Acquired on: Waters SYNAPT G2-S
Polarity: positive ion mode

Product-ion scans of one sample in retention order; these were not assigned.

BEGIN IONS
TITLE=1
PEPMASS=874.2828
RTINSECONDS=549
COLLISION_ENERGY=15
120.0788 77
129.1016 47
136.0746 72
201.1224 56
737.1439 56
743.3806 56
743.5258 44
744.8398 44
745.9833 43
750.8038 63
769.1827 58
778.8801 71
780.4103 45
782.4911 48
795.6723 78
797.2764 54
807.4227 43
808.3171 41
813.8221 61
814.4697 89
818.2885 47
820.0082 44
820.4082 100
830.1240 42
833.9774 66
840.0385 57
840.2919 41
841.7674 76
841.8109 47
844.9965 53
846.4650 51
855.7018 55
867.7275 60
868.1578 54
868.6395 66
872.5993 69
END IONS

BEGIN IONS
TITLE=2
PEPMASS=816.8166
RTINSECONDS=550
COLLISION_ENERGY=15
84.0808 60
86.0969 49
104.0519 45
120.0797 88
129.1009 64
136.0749 62
630.2251 55
635.8478 37
656.9241 41
658.7175 39
700.3484 38
720.9849 44
735.5302 48
748.2040 39
757.5171 39
758.7763 44
762.4468 37
771.7921 77
772.1037 41
772.5394 50
774.5998 85
776.0745 38
779.7911 42
785.3803 38
788.4186 38
793.3836 40
795.8758 73
803.2186 50
804.6600 64
805.4554 100
805.4680 76
806.2294 38
807.7021 70
808.1511 37
813.2332 45
813.5457 45
END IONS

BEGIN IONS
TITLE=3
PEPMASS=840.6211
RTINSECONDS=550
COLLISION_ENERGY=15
60.9065 33
61.9680 35
62.0286 72
68.9308 36
71.0379 37
84.0811 54
86.0968 52
101.8496 45
113.0075 39
120.0808 59
126.1498 51
129.1023 36
172.9751 67
189.8400 45
223.2521 41
257.1573 80
328.0620 100
708.1765 62
716.9633 37
744.6331 48
755.3915 45
775.6746 53
778.4141 93
780.3654 34
798.6107 61
800.0494 35
811.5089 70
818.4537 39
820.0479 52
820.0640 47
823.7302 52
826.5430 44
832.3098 37
833.7567 57
835.4263 41
837.2097 41
END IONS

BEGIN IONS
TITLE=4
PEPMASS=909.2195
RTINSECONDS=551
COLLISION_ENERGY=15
86.0965 33
129.1005 30
590.4856 34
644.8684 31
724.9304 100
738.6851 47
744.1093 44
749.0890 28
765.6074 66
784.8957 49
795.4203 42
826.8974 48
828.4247 55
829.6263 42
832.6987 45
834.6770 42
836.9565 29
837.9446 31
838.2103 71
839.6331 60
849.8005 40
850.2252 45
850.7158 37
855.4583 33
863.8856 28
876.0699 34
876.1254 65
876.4357 41
886.9396 46
888.5138 41
891.1819 29
895.1844 33
896.1147 36
898.0352 48
899.8210 31
905.3564 30
END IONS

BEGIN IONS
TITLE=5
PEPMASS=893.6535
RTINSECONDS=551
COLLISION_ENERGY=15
84.0802 66
110.0716 54
120.0798 85
129.1021 60
136.0753 67
684.4492 74
717.9274 54
784.8811 72
796.4371 51
798.3442 50
801.7918 63
806.0013 48
825.2097 49
838.7091 75
848.4767 58
851.9800 82
855.9956 95
857.9344 47
858.4917 54
864.3980 53
869.4574 86
877.3447 64
877.5163 79
879.2358 51
881.9401 49
882.9189 49
883.4647 87
891.0336 90
891.5919 91
891.6752 61
891.7556 100
892.0866 59
892.1454 64
END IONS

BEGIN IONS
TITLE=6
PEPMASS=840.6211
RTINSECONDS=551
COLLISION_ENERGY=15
70.0649 36
84.0439 48
84.0803 63
86.0966 100
120.0801 78
129.1017 67
136.0747 47
216.0961 43
677.4532 52
734.8610 68
758.4036 48
779.7539 43
782.1732 52
790.2969 39
794.7295 35
805.3271 50
818.0330 57
820.4300 34
821.8086 67
822.4969 52
822.5219 47
822.5493 38
824.9904 39
826.4319 55
828.0852 80
828.8379 37
831.3796 34
831.5856 48
832.1445 63
833.2847 39
833.7642 37
835.8798 55
836.8819 38
837.2875 57
838.7482 65
839.0208 40
END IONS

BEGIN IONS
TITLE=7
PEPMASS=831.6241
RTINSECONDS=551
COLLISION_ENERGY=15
70.0638 70
84.0820 54
110.0716 38
120.0810 100
129.0985 36
129.1021 73
169.0959 38
544.9656 40
617.6116 66
626.4533 40
654.4724 41
660.0869 36
695.1473 43
714.9213 74
739.0919 37
739.8160 43
771.6767 67
772.5573 46
773.2271 38
782.6446 70
783.4042 36
783.5185 55
785.3244 57
787.4505 38
790.1730 49
799.6601 36
804.0873 41
804.5811 56
806.0853 38
807.3533 48
807.4354 38
821.4224 83
824.0899 52
825.9988 39
827.5004 48
828.1693 67
END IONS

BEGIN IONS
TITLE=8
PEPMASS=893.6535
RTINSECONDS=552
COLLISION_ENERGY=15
84.0805 45
86.0958 59
120.0802 39
129.1023 72
186.1221 34
201.1208 32
737.8239 45
777.7780 45
783.6101 30
802.9828 41
804.7564 30
821.3704 42
832.5854 36
835.2578 34
835.9234 36
841.2368 34
843.8406 72
850.1968 100
866.1606 35
867.2360 48
871.4695 52
872.0458 48
875.7778 38
875.8590 32
878.1281 34
879.1937 75
883.0247 31
884.9822 44
886.4114 31
888.0317 30
888.8118 49
889.9094 56
890.4280 35
890.7487 32
891.6468 47
891.8813 33
END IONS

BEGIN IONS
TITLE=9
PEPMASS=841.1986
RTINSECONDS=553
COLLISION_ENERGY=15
57.0068 39
58.8973 41
58.9347 62
59.9107 50
59.9194 51
68.9857 51
71.0729 49
79.9009 43
86.0968 49
86.9981 44
91.9906 68
120.0805 50
124.8731 39
129.1018 71
257.7107 57
334.2946 47
661.7130 67
704.2585 67
750.9271 51
755.2026 40
764.1303 40
764.2128 49
766.9908 61
772.7245 39
774.0831 41
786.7914 39
793.6066 43
805.3062 48
805.9268 40
822.7338 89
825.3291 69
825.5012 48
831.2074 100
835.3472 83
839.2863 84
839.3729 85
END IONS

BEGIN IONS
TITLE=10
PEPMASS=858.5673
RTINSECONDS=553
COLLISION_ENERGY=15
70.0649 61
84.0432 49
84.0807 100
86.0961 71
120.0805 75
129.1033 70
527.8317 58
541.0647 60
592.9377 48
632.8573 55
688.3752 39
718.7059 40
724.3746 39
739.2158 65
757.1982 54
769.8694 48
797.6031 64
809.8077 51
817.8632 42
822.4156 40
822.5721 47
825.1973 44
831.5506 51
835.1058 62
836.3487 43
837.8502 77
838.4189 39
841.0771 47
842.6012 50
843.9012 56
844.7097 92
845.0572 46
847.2452 62
848.0472 66
852.6891 91
855.0396 54
END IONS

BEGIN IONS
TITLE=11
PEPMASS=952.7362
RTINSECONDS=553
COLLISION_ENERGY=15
120.0813 33
129.1030 62
739.8875 45
801.8111 31
804.8646 77
809.5219 28
823.8527 30
846.6917 41
857.4481 34
865.8589 28
881.7782 30
882.1411 29
882.8689 28
885.8348 29
902.5097 52
909.4910 87
924.7816 66
925.8774 61
929.4254 39
931.4456 29
933.2781 37
937.2252 27
939.2298 46
941.2642 41
941.6591 31
943.2560 32
947.0106 29
948.3059 35
948.9722 31
949.3939 35
950.5597 32
950.9662 29
951.0182 100
951.2138 47
END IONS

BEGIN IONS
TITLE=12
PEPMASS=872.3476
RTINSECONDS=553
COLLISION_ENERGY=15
86.0965 48
129.1011 48
136.0757 50
687.0041 71
709.8345 49
730.0018 43
744.4601 70
745.1519 72
755.1218 88
770.0201 50
777.4822 44
780.4804 53
781.1711 60
785.5388 54
789.0826 75
794.3975 48
798.7084 56
806.9822 56
807.0518 49
819.5714 41
822.1750 54
826.4343 86
828.1768 43
828.3127 55
830.4919 53
838.2164 48
843.4294 60
848.2186 51
856.3383 55
857.4498 42
859.4333 100
861.2347 68
864.5397 47
865.3895 47
867.0636 56
870.8290 52
END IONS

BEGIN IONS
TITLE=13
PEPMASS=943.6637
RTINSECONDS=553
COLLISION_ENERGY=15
120.0802 26
129.1012 26
136.0758 29
739.9348 46
743.6330 22
761.3913 31
771.4035 61
783.9958 20
814.7802 20
815.7249 20
821.8426 34
824.3289 20
836.0981 48
837.0164 21
838.8874 20
847.1661 31
852.2449 23
861.7242 28
864.2842 24
865.8318 30
887.5848 26
893.7366 25
898.5878 22
903.0300 30
906.0011 37
909.6393 23
921.5705 24
923.9698 26
928.4197 26
934.7451 100
934.8380 21
936.2654 22
938.2217 23
939.6318 20
940.9740 40
943.6712 22
END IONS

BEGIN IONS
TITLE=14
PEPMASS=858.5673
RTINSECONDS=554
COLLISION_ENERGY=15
70.0643 43
86.0968 63
110.0711 38
120.0802 46
129.1009 50
136.0759 43
630.3541 58
666.4693 53
687.7681 44
693.4949 38
699.3654 42
699.7407 45
717.3762 42
718.3661 57
739.6060 46
746.7001 41
755.1068 44
766.4665 38
773.6461 49
774.8857 66
781.7471 81
792.4694 39
807.9177 41
808.7028 40
809.0135 42
815.6913 82
818.3466 52
818.6278 57
831.0388 46
837.6138 75
843.4517 74
846.0991 100
846.5989 91
847.1100 59
849.8829 71
851.6837 51
END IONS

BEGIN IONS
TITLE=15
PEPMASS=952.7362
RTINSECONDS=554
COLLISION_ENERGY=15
86.0958 45
120.0805 57
129.1019 54
768.0101 42
774.1192 58
800.8958 37
817.5958 37
824.8209 35
854.4444 93
854.7813 42
856.5585 33
859.9974 48
867.1410 90
867.7109 65
872.3468 38
877.7780 45
893.7145 46
895.5046 32
896.8472 44
908.7390 53
910.0222 34
924.5299 40
926.1879 48
926.8799 45
931.9258 57
933.3267 43
934.6219 32
939.9964 40
941.0289 62
945.5936 46
947.7533 45
948.1123 37
949.8364 41
949.8586 100
950.8983 38
END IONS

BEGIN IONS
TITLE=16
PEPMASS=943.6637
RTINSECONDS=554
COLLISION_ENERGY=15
86.0957 76
129.1016 54
731.3895 45
807.3638 43
824.8851 59
852.0610 57
854.0149 48
864.9847 49
869.7799 49
870.2635 51
871.8376 54
874.9766 53
876.8411 43
883.7693 46
886.9352 90
890.5941 47
892.0208 87
895.6574 78
896.5070 62
897.4755 62
899.6702 100
900.6016 44
901.9990 47
906.8359 44
908.8414 50
909.4886 46
916.5543 59
921.1744 50
921.9911 42
928.4928 75
930.0186 67
930.0981 51
930.5519 46
935.8869 57
936.5566 49
941.7686 48
END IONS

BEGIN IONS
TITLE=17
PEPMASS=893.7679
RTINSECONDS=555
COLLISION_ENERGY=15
50.0492 72
59.9794 45
62.0591 42
86.0956 43
87.0902 50
107.0202 43
166.9626 58
761.8336 55
773.2468 76
777.4441 45
790.6866 100
803.0392 71
814.5505 45
826.8666 45
826.9206 66
832.3412 57
849.4098 71
850.5247 86
853.5059 94
856.0018 85
859.1154 92
860.3363 52
862.6676 65
863.5736 57
866.6624 46
872.4417 56
877.4804 56
878.9504 65
879.0719 76
880.8630 41
885.3895 47
889.0422 61
889.9290 42
890.8120 56
891.5170 42
891.8994 93
END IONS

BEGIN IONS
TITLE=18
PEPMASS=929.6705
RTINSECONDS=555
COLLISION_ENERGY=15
694.2038 31
741.8829 32
751.9871 53
762.9829 34
774.7150 35
779.6125 50
821.2596 57
845.4458 30
847.0470 37
849.0813 99
857.6669 35
858.0089 29
861.6535 42
861.7224 28
863.9372 39
871.3278 32
873.1091 36
880.2996 30
882.8292 28
886.5028 43
890.0016 38
893.2958 74
893.7040 32
896.1711 95
898.7594 52
905.4695 39
907.1710 37
909.7958 60
911.9182 44
912.4654 33
918.9606 29
920.1669 40
925.2354 66
926.3174 39
927.7469 100
927.8591 31
END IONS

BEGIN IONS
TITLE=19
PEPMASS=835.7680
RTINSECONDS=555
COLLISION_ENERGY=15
70.0638 67
84.0817 46
86.0961 70
110.0710 58
120.0796 89
129.1008 68
136.0755 92
159.0921 47
600.9894 48
628.2050 70
654.5282 53
665.5269 49
669.1584 73
685.8746 46
743.0196 100
753.6624 48
757.5532 51
764.2582 52
765.7382 83
766.2014 69
782.5603 49
784.2290 86
785.6097 46
788.7840 63
789.8539 80
803.1782 61
804.2474 74
815.3941 68
816.6135 53
819.7802 80
820.0181 96
820.4160 57
823.2176 65
823.4049 48
825.3516 54
828.1201 96
END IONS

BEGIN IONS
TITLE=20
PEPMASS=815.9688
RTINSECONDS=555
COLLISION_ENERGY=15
84.0433 52
86.0962 97
120.0810 64
129.1032 62
418.7218 42
605.7223 45
678.1552 46
688.0869 47
690.2292 50
690.5883 65
703.0919 45
711.2848 47
714.4682 44
714.6849 100
734.8664 41
737.3853 73
745.8848 41
749.5433 52
753.2460 66
756.7119 41
756.9866 45
759.3884 53
759.6246 47
765.8834 64
772.0078 52
774.6850 88
776.7853 95
783.8527 82
784.8860 96
785.8550 41
787.6718 74
794.4152 66
797.0391 58
798.5972 91
802.2883 84
804.2278 41
END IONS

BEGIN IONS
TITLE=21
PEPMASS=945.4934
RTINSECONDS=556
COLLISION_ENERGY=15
86.0964 45
129.1012 40
136.0754 31
779.1694 53
792.5867 59
810.8684 30
825.1101 40
855.2130 54
858.1426 28
863.4938 80
870.3374 39
878.3674 50
880.4800 28
880.5942 30
882.8046 29
883.6787 27
885.3939 34
889.2501 32
890.9499 36
897.0584 36
900.9467 27
917.0368 45
919.2928 100
919.7938 42
920.0468 35
920.8019 33
922.8775 31
924.4749 36
933.5211 59
934.8245 38
935.5256 57
942.6564 30
942.9371 30
943.2569 57
943.5175 28
943.6518 67
END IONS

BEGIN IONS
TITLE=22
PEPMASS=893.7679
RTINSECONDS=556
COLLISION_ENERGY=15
84.0805 64
86.0965 77
129.1015 74
136.0754 50
792.6929 60
810.1666 56
813.6825 51
814.5744 66
816.7460 48
851.3732 56
856.8353 45
858.8509 44
859.0814 93
863.8280 80
866.9356 54
868.2297 52
870.8116 54
871.2334 51
871.6825 46
872.0886 64
872.6230 42
873.9733 47
876.3989 48
880.0706 53
880.9672 51
881.7827 73
882.9012 83
884.9701 100
885.0742 50
887.2055 61
888.4298 48
889.2520 66
890.2787 62
891.3054 88
891.5532 76
END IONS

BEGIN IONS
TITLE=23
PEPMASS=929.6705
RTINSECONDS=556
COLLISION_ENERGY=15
129.1021 54
680.1146 47
689.4477 38
751.3824 35
753.4589 38
759.8867 35
798.2762 67
804.5548 41
820.6715 46
827.9089 67
839.3538 49
840.2649 38
848.3098 42
854.4427 35
855.1223 65
855.7947 38
870.6956 38
871.1547 40
874.4318 39
879.0015 41
882.6365 35
887.9414 48
891.8414 63
892.5582 54
896.3952 79
899.9500 86
902.6539 38
905.7283 52
910.5320 53
913.4802 40
921.7650 46
925.1371 35
926.2280 81
926.7951 100
927.1552 47
927.9784 67
END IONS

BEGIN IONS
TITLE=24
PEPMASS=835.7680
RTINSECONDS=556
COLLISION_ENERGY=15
70.0652 70
86.0965 78
120.0798 100
129.1021 61
136.0762 95
628.9847 76
696.7501 65
698.3632 56
705.2391 58
710.3599 51
722.7132 54
734.7794 66
735.4129 48
743.3001 64
744.5139 48
749.0532 67
749.5558 50
751.1819 66
762.0352 63
763.5657 55
773.5762 58
777.3940 57
779.4799 68
788.7819 84
792.2049 59
797.4308 74
808.6851 76
809.2870 51
810.7988 55
812.5701 65
822.4017 72
824.3659 55
829.5511 56
830.0235 48
830.2873 50
834.2313 51
END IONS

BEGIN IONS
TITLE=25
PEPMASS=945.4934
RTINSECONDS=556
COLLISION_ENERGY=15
86.0964 59
129.1005 47
136.0740 52
545.5029 47
710.8478 50
722.7241 60
723.0872 53
773.5784 52
798.8278 74
807.6187 84
818.3965 100
820.1530 72
830.4865 93
845.4346 96
853.7517 50
855.9822 67
857.6784 52
859.1066 53
874.6794 51
877.3755 57
885.8648 77
889.8275 47
890.5693 62
897.4380 71
898.1234 79
899.6706 50
900.2335 56
900.4554 79
904.3372 82
911.0009 69
914.4413 49
923.3855 56
925.3989 64
927.0085 63
932.1530 45
933.7817 69
END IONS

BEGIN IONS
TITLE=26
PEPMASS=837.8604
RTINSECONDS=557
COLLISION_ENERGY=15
59.0604 41
59.9252 36
62.0751 45
64.0843 70
81.0461 34
84.0815 30
99.0229 34
120.0794 43
129.1022 57
141.9457 32
226.1339 33
497.2450 50
721.2139 67
723.1294 33
723.3108 31
733.7174 81
739.3428 42
739.4438 32
749.5932 100
757.0487 31
774.7986 49
778.3381 54
790.7986 48
790.9202 45
807.9092 53
808.1744 72
812.2112 36
815.2571 33
824.4601 40
826.8380 80
828.4435 80
828.4908 30
828.8917 67
834.1448 35
834.9644 34
836.0640 39
END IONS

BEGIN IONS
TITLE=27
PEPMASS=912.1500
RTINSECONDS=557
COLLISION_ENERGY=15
86.0965 73
120.0792 31
129.1031 31
136.0754 35
663.9595 44
730.1342 41
755.9958 41
783.7065 32
785.3233 44
789.0841 100
794.6795 33
795.6502 33
804.4359 31
809.0262 35
816.0190 45
823.7538 51
827.9543 41
843.0024 38
843.6194 30
844.6451 33
847.6757 40
849.4285 29
856.8284 32
861.0036 46
876.7476 41
883.4423 29
885.5103 84
886.3716 79
890.5345 29
896.5643 32
898.6588 48
899.0009 34
902.6160 33
906.8498 59
907.6464 30
909.4727 30
END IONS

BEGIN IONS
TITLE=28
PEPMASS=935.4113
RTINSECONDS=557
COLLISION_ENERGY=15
84.0811 43
86.0954 49
136.0758 48
270.1707 70
667.7898 48
756.4541 78
774.5832 41
783.5688 47
788.0112 53
791.2091 57
833.9510 48
842.2065 96
848.5563 42
850.9897 48
853.6901 49
865.3575 49
870.8459 81
874.2335 48
885.1080 46
886.2357 47
889.3867 42
889.9485 47
890.2800 41
897.3566 44
897.9926 57
905.0869 62
906.1325 94
906.8182 93
912.7618 52
914.2695 53
914.4547 58
915.8315 45
915.9589 55
925.5645 100
929.0898 47
933.4409 55
END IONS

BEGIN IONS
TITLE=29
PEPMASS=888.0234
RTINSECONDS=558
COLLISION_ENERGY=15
120.0796 85
129.1011 57
642.0688 46
689.9756 52
705.3197 93
712.2913 40
712.6449 100
713.2520 52
733.0801 52
736.2973 56
744.7344 46
784.8989 63
785.0120 67
785.8145 47
801.0753 41
803.8096 41
807.1279 48
813.5891 47
816.9247 50
829.9138 62
830.0106 41
840.4161 42
846.9973 97
850.1104 43
864.8240 44
865.5964 41
866.6018 44
869.9217 45
877.1889 54
877.2798 41
881.3047 44
882.2844 49
882.6495 57
885.2912 40
885.3320 43
885.6068 46
END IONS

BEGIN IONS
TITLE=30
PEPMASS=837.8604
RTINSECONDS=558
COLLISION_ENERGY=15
84.0440 37
84.0813 42
86.0961 63
120.0812 74
129.1011 56
136.0761 43
445.2102 30
605.2987 37
643.5107 40
679.7776 100
714.4507 39
717.4318 39
727.5525 33
740.6883 31
759.0457 76
766.2463 37
774.2715 35
777.6114 31
780.9180 41
781.1862 32
791.1558 95
793.6392 39
800.9822 47
801.6884 45
803.3232 36
813.5832 49
814.4747 33
814.9550 49
818.7968 39
819.6786 42
820.8367 81
822.0434 39
824.9952 50
828.5067 48
830.3697 59
836.0504 55
END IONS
